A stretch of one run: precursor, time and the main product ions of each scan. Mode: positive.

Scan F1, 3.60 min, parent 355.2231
• 355.2184 → 100;
• 84.0815 → 92;
• 82.0659 → 69;
• 309.2173 → 45;
• 291.2069 → 35;
• 130.0866 → 26;
• 98.0606 → 14;
• 274.1803 → 10;
• 208.1337 → 10;
• 210.1491 → 8;
• 228.1597 → 6;
• 162.0553 → 5;
• 319.1667 → 4;
• 240.1594 → 4

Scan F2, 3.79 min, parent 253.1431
• 235.1327 → 100;
• 189.1276 → 91;
• 253.1425 → 86;
• 217.1225 → 69;
• 171.1170 → 52;
• 161.1327 → 37;
• 151.0755 → 36;
• 81.0706 → 34;
• 105.0704 → 34;
• 93.0705 → 32;
• 97.0654 → 31;
• 123.0807 → 30;
• 119.0859 → 29;
• 133.1014 → 28

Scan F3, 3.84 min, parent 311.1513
• 311.1473 → 100;
• 194.1178 → 30;
• 194.0427 → 15;
• 225.1099 → 9;
• 293.1357 → 5;
• 94.0658 → 3;
• 122.0274 → 2;
• 164.0378 → 2;
• 148.1121 → 1;
• 148.0393 → 1;
• 84.0814 → 1;
• 211.1454 → 1;
• 109.0378 → 1;
• 131.0496 → 1

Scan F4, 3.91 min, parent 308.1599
• 290.1499 → 100;
• 272.1394 → 82;
• 308.1586 → 64;
• 148.0506 → 43;
• 99.0809 → 14;
• 237.1486 → 12;
• 209.1537 → 11;
• 174.0664 → 11;
• 137.0598 → 8;
• 254.1286 → 6;
• 153.1275 → 6;
• 188.0820 → 5;
• 93.0704 → 4;
• 79.0549 → 4

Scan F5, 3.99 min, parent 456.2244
• 280.1909 → 100;
• 262.1804 → 20;
• 456.2227 → 13;
• 234.1855 → 2

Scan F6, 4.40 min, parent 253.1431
• 235.1327 → 100;
• 207.1381 → 72;
• 253.1414 → 50;
• 217.1225 → 40;
• 81.0717 → 30;
• 85.0666 → 28;
• 189.1275 → 27;
• 175.1119 → 23;
• 193.1224 → 21;
• 189.0549 → 20;
• 165.0912 → 17;
• 161.0599 → 17;
• 171.1169 → 17;
• 133.1014 → 16

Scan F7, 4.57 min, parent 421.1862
• 233.0761 → 100;
• 292.2271 → 18;
• 84.0814 → 12;
• 130.0864 → 5;
• 383.1645 → 4;
• 401.1756 → 2;
• 274.2164 → 2;
• 376.2849 → 1;
• 215.0654 → 1;
• 118.9718 → 1;
• 151.0392 → 1

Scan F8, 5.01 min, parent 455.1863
• 177.0548 → 100;
• 145.0286 → 19;
• 279.1569 → 6;
• 293.1729 → 5;
• 339.1073 → 5;
• 455.1809 → 4;
• 126.0222 → 4;
• 425.1215 → 4;
• 195.0656 → 3;
• 84.0815 → 3;
• 321.0974 → 3;
• 117.0339 → 2;
• 233.1340 → 2;
• 203.0529 → 2

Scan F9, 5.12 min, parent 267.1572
• 267.1571 → 100;
• 95.0861 → 7;
• 181.1200 → 7;
• 207.1000 → 7;
• 203.1069 → 6;
• 105.0340 → 6;
• 249.1104 → 6;
• 119.0860 → 6;
• 85.0290 → 6;
• 93.0705 → 6;
• 81.0706 → 6;
• 249.1888 → 5;
• 133.1014 → 5;
• 211.1125 → 4

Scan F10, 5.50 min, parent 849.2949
• 849.2940 → 100;
• 469.1481 → 44;
• 175.0368 → 40;
• 831.2826 → 38;
• 801.2749 → 13;
• 205.0479 → 12;
• 256.0719 → 6;
• 451.1380 → 6;
• 635.2106 → 6;
• 137.0603 → 5;
• 453.1535 → 5;
• 421.1295 → 5;
• 401.1213 → 5;
• 437.3047 → 4

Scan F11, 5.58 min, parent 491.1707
• 121.0288 → 100;
• 353.1388 → 54;
• 321.1124 → 25;
• 261.0914 → 10;
• 293.1176 → 9;
• 278.0940 → 8;
• 306.0890 → 7;
• 323.0918 → 7;
• 86.0971 → 6;
• 307.0973 → 4;
• 233.0969 → 4;
• 338.1155 → 4;
• 473.2614 → 3;
• 289.0860 → 3

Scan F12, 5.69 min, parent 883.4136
• 323.0918 → 100;
• 617.2501 → 35;
• 439.1871 → 25;
• 422.1602 → 19;
• 298.1078 → 15;
• 291.0655 → 15;
• 315.1343 → 13;
• 589.2551 → 12;
• 201.0549 → 12;
• 256.0606 → 11;
• 137.0600 → 11;
• 250.1440 → 9;
• 493.1971 → 7;
• 267.1705 → 4

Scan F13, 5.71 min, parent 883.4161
• 323.0916 → 100;
• 617.2496 → 36;
• 439.1867 → 26;
• 422.1602 → 18;
• 298.1077 → 16;
• 291.0653 → 15;
• 201.0548 → 14;
• 256.0605 → 14;
• 315.1342 → 13;
• 137.0600 → 13;
• 589.2549 → 12;
• 250.1441 → 9;
• 493.1980 → 8;
• 267.1709 → 4

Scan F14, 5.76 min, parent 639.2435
• 639.2416 → 100;
• 413.1576 → 39;
• 189.0526 → 24;
• 442.1612 → 22;
• 245.0787 → 19;
• 399.1421 → 13;
• 232.0707 → 11;
• 383.2123 → 8;
• 233.0787 → 6;
• 216.0761 → 6;
• 427.1374 → 5;
• 137.0599 → 4;
• 267.1710 → 4;
• 250.1433 → 4

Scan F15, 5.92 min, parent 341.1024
• 341.1028 → 100;
• 309.0768 → 73;
• 137.0599 → 73;
• 189.0549 → 58;
• 81.0706 → 55;
• 95.0861 → 53;
• 281.0811 → 52;
• 99.0810 → 51;
• 277.1809 → 48;
• 253.0861 → 46;
• 323.0922 → 43;
• 109.1016 → 43;
• 305.1757 → 43;
• 196.1334 → 41

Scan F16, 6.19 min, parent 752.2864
• 381.1336 → 100;
• 137.0600 → 96;
• 519.1659 → 51;
• 121.0288 → 50;
• 167.0706 → 47;
• 349.1073 → 41;
• 369.1339 → 34;
• 181.0498 → 24;
• 321.1118 → 24;
• 308.1039 → 20;
• 195.0654 → 20;
• 138.0633 → 19;
• 248.0828 → 18;
• 306.0887 → 18

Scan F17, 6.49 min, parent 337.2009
• 337.1989 → 100;
• 319.1906 → 86;
• 301.1802 → 53;
• 203.1070 → 34;
• 235.0968 → 30;
• 273.1854 → 27;
• 205.1592 → 25;
• 81.0705 → 23;
• 291.1959 → 22;
• 319.2298 → 21;
• 87.0447 → 20;
• 95.0861 → 20;
• 177.0550 → 20;
• 283.1697 → 20

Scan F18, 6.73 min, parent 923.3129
• 923.3101 → 100;
• 175.0368 → 39;
• 399.1418 → 30;
• 385.1261 → 28;
• 167.0704 → 13;
• 543.1628 → 10;
• 219.0633 → 10;
• 121.0287 → 8;
• 392.1237 → 7;
• 362.1112 → 6;
• 785.2744 → 5;
• 377.0984 → 4;
• 188.0450 → 4;
• 361.1040 → 4

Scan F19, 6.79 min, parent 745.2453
• 161.0599 → 100;
• 607.2157 → 94;
• 133.0651 → 33;
• 193.0862 → 25;
• 105.0704 → 21;
• 415.1366 → 15;
• 215.0681 → 10;
• 745.2443 → 9;
• 175.0368 → 8;
• 191.0705 → 7;
• 184.0497 → 7;
• 121.0288 → 6;
• 385.1249 → 5;
• 381.1315 → 4

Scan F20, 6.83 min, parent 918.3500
• 337.1074 → 100;
• 369.1338 → 81;
• 351.1230 → 29;
• 319.0968 → 24;
• 291.1017 → 11;
• 309.1125 → 11;
• 353.1388 → 10;
• 327.1230 → 9;
• 321.1124 → 9;
• 191.0705 → 9;
• 499.1756 → 8;
• 121.0288 → 7;
• 265.0860 → 6;
• 137.0599 → 5

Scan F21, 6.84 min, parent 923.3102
• 923.3101 → 100;
• 175.0369 → 44;
• 399.1421 → 30;
• 385.1263 → 27;
• 543.1638 → 13;
• 219.0634 → 9;
• 161.0602 → 8;
• 392.1236 → 8;
• 362.1129 → 6;
• 785.2855 → 5;
• 377.1022 → 5;
• 191.0716 → 5;
• 188.0456 → 5;
• 167.0714 → 5

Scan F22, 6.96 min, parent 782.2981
• 121.0289 → 100;
• 191.0706 → 68;
• 181.0498 → 33;
• 167.0705 → 30;
• 609.2341 → 21;
• 577.2076 → 19;
• 399.1443 → 13;
• 367.1180 → 10;
• 263.0919 → 7;
• 245.0813 → 6;
• 209.0809 → 6;
• 161.0601 → 6;
• 131.0494 → 6;
• 385.1291 → 5

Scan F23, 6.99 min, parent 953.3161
• 205.0475 → 100;
• 953.3216 → 49;
• 543.1632 → 15;
• 429.1530 → 11;
• 415.1364 → 11;
• 218.0551 → 7;
• 232.0705 → 7;
• 249.0742 → 3;
• 392.1250 → 3;
• 167.0707 → 2;
• 121.0286 → 2;
• 175.0363 → 2;
• 219.0636 → 2;
• 756.2386 → 2

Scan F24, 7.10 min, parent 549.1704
• 161.0600 → 100;
• 193.0863 → 37;
• 133.0651 → 31;
• 215.0681 → 22;
• 411.1421 → 21;
• 105.0704 → 18;
• 191.0705 → 12;
• 121.0288 → 10;
• 517.1857 → 8;
• 184.0497 → 7;
• 549.1711 → 5;
• 137.0600 → 4;
• 115.0547 → 3;
• 185.0576 → 3

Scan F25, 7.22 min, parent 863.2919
• 335.0917 → 100;
• 367.1179 → 43;
• 307.0966 → 17;
• 289.0860 → 14;
• 317.0813 → 11;
• 327.1224 → 7;
• 261.0913 → 7;
• 305.0813 → 5;
• 137.0599 → 5;
• 351.1229 → 5;
• 339.1228 → 4;
• 292.0735 → 4;
• 319.0969 → 4;
• 278.0947 → 4

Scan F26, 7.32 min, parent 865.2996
• 121.0288 → 100;
• 351.1233 → 47;
• 337.1064 → 39;
• 319.0969 → 35;
• 349.1070 → 26;
• 381.1338 → 26;
• 369.1323 → 20;
• 321.1131 → 18;
• 336.0959 → 18;
• 335.0929 → 15;
• 345.0977 → 15;
• 327.1235 → 15;
• 519.1656 → 14;
• 181.0504 → 14

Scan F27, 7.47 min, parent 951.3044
• 205.0475 → 100;
• 951.3057 → 45;
• 429.1521 → 12;
• 415.1358 → 11;
• 218.0550 → 7;
• 232.0702 → 5;
• 541.1490 → 5;
• 435.1812 → 2;
• 175.0378 → 2;
• 177.0541 → 2;
• 249.0744 → 2;
• 813.2718 → 2;
• 121.0288 → 2;
• 137.0604 → 1

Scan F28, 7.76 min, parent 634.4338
• 462.3218 → 100;
• 444.3113 → 27;
• 634.4339 → 27;
• 426.3004 → 7;
• 390.3002 → 1

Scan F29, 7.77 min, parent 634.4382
• 462.3217 → 100;
• 444.3113 → 29;
• 634.4344 → 28;
• 426.3009 → 7

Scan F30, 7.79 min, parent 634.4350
• 462.3219 → 100;
• 444.3113 → 28;
• 634.4333 → 24;
• 426.3008 → 7

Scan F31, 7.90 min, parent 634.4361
• 462.3218 → 100;
• 634.4339 → 18;
• 444.3112 → 16;
• 426.3005 → 3;
• 205.1463 → 1

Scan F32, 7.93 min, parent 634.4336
• 462.3218 → 100;
• 634.4337 → 18;
• 444.3113 → 15;
• 426.3007 → 3;
• 205.1465 → 1

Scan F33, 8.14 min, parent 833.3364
• 833.3353 → 100;
• 413.1570 → 39;
• 443.1682 → 33;
• 216.0759 → 21;
• 439.1739 → 14;
• 623.2470 → 14;
• 232.0707 → 13;
• 189.0524 → 13;
• 399.1415 → 12;
• 215.0681 → 8;
• 233.0792 → 6;
• 609.2317 → 6;
• 639.2421 → 5;
• 229.0844 → 4

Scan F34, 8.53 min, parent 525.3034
• 184.0759 → 100;
• 269.1650 → 64;
• 297.1599 → 44;
• 116.0709 → 6;
• 86.0970 → 4;
• 81.0706 → 4;
• 229.1551 → 4;
• 95.0861 → 3;
• 121.0291 → 3;
• 109.1019 → 2;
• 97.1015 → 2;
• 93.0704 → 2;
• 121.1013 → 2;
• 489.3192 → 2

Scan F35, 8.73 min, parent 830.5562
• 299.2583 → 100;
• 440.2775 → 31;
• 422.2670 → 23;
• 379.2244 → 6;
• 268.2638 → 5;
• 155.0107 → 4;
• 95.0862 → 3;
• 216.0638 → 2;
• 81.0706 → 2;
• 109.1014 → 2;
• 198.0528 → 1;
• 97.1019 → 1

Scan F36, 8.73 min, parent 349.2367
• 349.2356 → 100;
• 107.0860 → 20;
• 149.0963 → 16;
• 79.0549 → 16;
• 93.0704 → 15;
• 275.2003 → 13;
• 81.0705 → 12;
• 109.1017 → 10;
• 133.1014 → 9;
• 95.0862 → 9;
• 247.1692 → 8;
• 119.0858 → 8;
• 121.1014 → 8;
• 105.0704 → 8

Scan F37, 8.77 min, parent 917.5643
• 299.2582 → 100;
• 422.2671 → 21;
• 440.2774 → 21;
• 306.2796 → 19;
• 379.2238 → 7;
• 268.2642 → 7;
• 155.0104 → 4;
• 81.0706 → 3;
• 121.0288 → 3;
• 95.0861 → 3;
• 282.2794 → 3;
• 193.0860 → 2;
• 216.0636 → 2;
• 97.1018 → 2

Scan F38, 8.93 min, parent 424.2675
• 424.2690 → 100;
• 392.2410 → 70;
• 252.2687 → 11;
• 347.2194 → 8;
• 209.1151 → 7;
• 270.2790 → 5;
• 95.0862 → 2;
• 149.0965 → 2;
• 406.2671 → 2;
• 81.0705 → 2;
• 406.2961 → 2;
• 109.1021 → 2;
• 84.0818 → 1;
• 124.0402 → 1

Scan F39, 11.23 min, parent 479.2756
• 447.2502 → 100;
• 479.2767 → 63;
• 432.2267 → 24;
• 415.2240 → 12;
• 212.0073 → 7;
• 347.1246 → 4;
• 371.2527 → 3;
• 399.2470 → 3;
• 210.9999 → 3;
• 361.1403 → 3;
• 225.0159 → 2;
• 333.1096 → 2;
• 262.1628 → 2;
• 318.2254 → 2

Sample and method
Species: Mus musculus
Acquired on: Q Exactive
Study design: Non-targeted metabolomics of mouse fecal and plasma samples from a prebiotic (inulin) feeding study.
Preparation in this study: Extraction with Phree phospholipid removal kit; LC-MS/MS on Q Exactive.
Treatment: inulin prebiotic
Extract: Phree phospholipid removal kit
Dataset: Plasma and Fecal Samples
Keywords: metabolomics, plasma
Repository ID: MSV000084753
